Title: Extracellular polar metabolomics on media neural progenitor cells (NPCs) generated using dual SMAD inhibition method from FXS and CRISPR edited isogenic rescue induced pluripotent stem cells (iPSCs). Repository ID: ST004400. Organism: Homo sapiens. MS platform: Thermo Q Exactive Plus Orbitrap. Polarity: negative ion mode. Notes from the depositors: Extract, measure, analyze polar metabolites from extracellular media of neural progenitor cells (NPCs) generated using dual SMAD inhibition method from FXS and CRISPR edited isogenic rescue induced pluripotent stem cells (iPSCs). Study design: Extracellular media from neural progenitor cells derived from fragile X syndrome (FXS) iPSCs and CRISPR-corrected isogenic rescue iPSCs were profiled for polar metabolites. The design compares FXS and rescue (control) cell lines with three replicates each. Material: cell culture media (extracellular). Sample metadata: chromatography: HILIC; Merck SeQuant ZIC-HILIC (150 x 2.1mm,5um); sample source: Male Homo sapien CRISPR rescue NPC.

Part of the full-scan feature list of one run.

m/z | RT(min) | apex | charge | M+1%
82.028 | 0.28 | 8.7e5 | - | -
94.979 | 0.42 | 8.3e6 | - | -
134.046 | 0.52 | 8.2e6 | - | -
161.045 | 0.52 | 3.4e6 | - | -
131.035 | 0.52 | 1.1e6 | - | -
94.979 | 0.68 | 8.4e6 | - | -
131.035 | 0.68 | 1.0e6 | 1 | 9
116.927 | 0.71 | 2.4e6 | - | -
131.035 | 0.81 | 9.3e5 | - | -
89.023 | 0.83 | 1.8e6 | - | -
118.040 | 0.90 | 1.2e6 | 1 | 8
131.035 | 0.90 | 1.1e6 | - | -
133.051 | 0.90 | 9.1e5 | - | -
106.040 | 0.93 | 1.2e7 | - | -
91.029 | 0.93 | 1.6e6 | 1 | 6
131.034 | 0.95 | 8.0e5 | 1 | 9
132.056 | 1.12 | 2.9e6 | - | -
105.045 | 1.12 | 9.5e5 | 1 | 8
94.979 | 1.14 | 8.4e6 | - | -
89.023 | 1.14 | 1.7e6 | - | -
133.051 | 1.14 | 9.6e5 | - | -
94.979 | 1.36 | 8.6e6 | - | -
161.045 | 1.38 | 3.3e6 | - | -
125.023 | 1.55 | 1.1e6 | - | -
116.927 | 1.67 | 1.3e6 | - | -
94.979 | 1.69 | 8.4e6 | - | -
154.946 | 1.69 | 1.6e6 | - | -
106.040 | 1.72 | 7.7e6 | - | -
94.979 | 1.79 | 8.5e6 | - | -
131.034 | 1.84 | 1.1e6 | - | -
94.979 | 1.89 | 7.4e6 | - | -
252.073 | 1.91 | 7.5e5 | 1 | 8
236.096 | 1.94 | 8.2e6 | 1 | 10
374.245 | 1.94 | 8.5e5 | 1 | 23
125.023 | 1.96 | 1.2e6 | - | -
94.979 | 1.98 | 7.3e6 | - | -
133.051 | 2.03 | 8.1e5 | - | -
132.056 | 2.13 | 2.3e6 | - | -
131.035 | 2.15 | 7.8e5 | - | -
143.107 | 2.18 | 1.3e7 | 1 | 9
106.040 | 2.22 | 1.7e7 | 1 | 5
83.024 | 2.22 | 4.3e6 | 1 | 3
132.056 | 2.22 | 3.6e6 | - | -
92.024 | 2.22 | 1.5e6 | - | -
82.028 | 2.22 | 1.4e6 | - | -
118.040 | 2.22 | 1.3e6 | 1 | 7
105.045 | 2.22 | 1.2e6 | - | -
82.040 | 2.22 | 9.9e5 | - | -
122.035 | 2.22 | 9.8e5 | - | -
90.008 | 2.22 | 8.1e5 | - | -
145.051 | 2.25 | 2.8e6 | 1 | 8
91.029 | 2.25 | 2.0e6 | 1 | 6
134.035 | 2.25 | 1.5e6 | 1 | 8
133.051 | 2.25 | 1.2e6 | - | -
125.023 | 2.25 | 1.1e6 | - | -
147.067 | 2.25 | 8.9e5 | - | -
121.040 | 2.25 | 8.8e5 | 1 | 6
124.050 | 2.25 | 8.4e5 | - | -
99.019 | 2.25 | 7.4e5 | - | -
213.963 | 2.37 | 6.0e6 | 1 | 7
129.055 | 2.39 | 2.4e7 | 1 | 6
132.056 | 2.42 | 2.9e6 | - | -
119.906 | 2.42 | 1.3e6 | - | -
166.887 | 2.42 | 1.3e6 | - | -
107.035 | 2.44 | 2.3e6 | - | -
76.969 | 2.44 | 2.0e6 | - | -
92.927 | 2.46 | 1.1e6 | - | -
134.046 | 2.49 | 8.3e6 | - | -
118.898 | 2.49 | 1.2e6 | - | -
131.034 | 2.49 | 1.0e6 | - | -
116.906 | 2.51 | 1.6e8 | 1 | 1
120.900 | 2.51 | 5.5e7 | 1 | 1
160.896 | 2.51 | 4.7e7 | 1 | 2
164.890 | 2.51 | 1.6e7 | 1 | 2
224.894 | 2.51 | 3.2e6 | - | -
324.798 | 2.51 | 3.1e6 | 1 | 6
322.801 | 2.51 | 1.6e6 | 1 | 5
128.034 | 2.51 | 1.1e6 | - | -
328.792 | 2.51 | 1.1e6 | 1 | 7
226.891 | 2.51 | 9.4e5 | - | -
94.924 | 2.51 | 7.4e5 | - | -
222.897 | 2.53 | 2.8e6 | 1 | 4
116.902 | 2.56 | 1.0e6 | - | -
118.899 | 2.56 | 1.0e6 | - | -
154.946 | 2.63 | 2.3e6 | - | -
89.023 | 2.63 | 1.9e6 | - | -
116.909 | 2.63 | 1.5e6 | - | -
118.906 | 2.63 | 1.5e6 | - | -
125.023 | 2.63 | 1.3e6 | 1 | 7
94.979 | 2.72 | 8.4e6 | - | -
106.040 | 2.75 | 7.7e6 | - | -
180.033 | 2.75 | 1.3e6 | 1 | 6
371.060 | 2.75 | 9.5e5 | 1 | 21
131.035 | 2.82 | 9.5e5 | - | -
115.039 | 2.82 | 8.6e5 | 1 | 6
116.927 | 2.87 | 8.6e5 | - | -
121.051 | 2.89 | 1.3e6 | - | -
125.023 | 2.89 | 1.2e6 | - | -
82.028 | 2.89 | 1.1e6 | - | -
136.050 | 2.89 | 7.7e5 | - | -
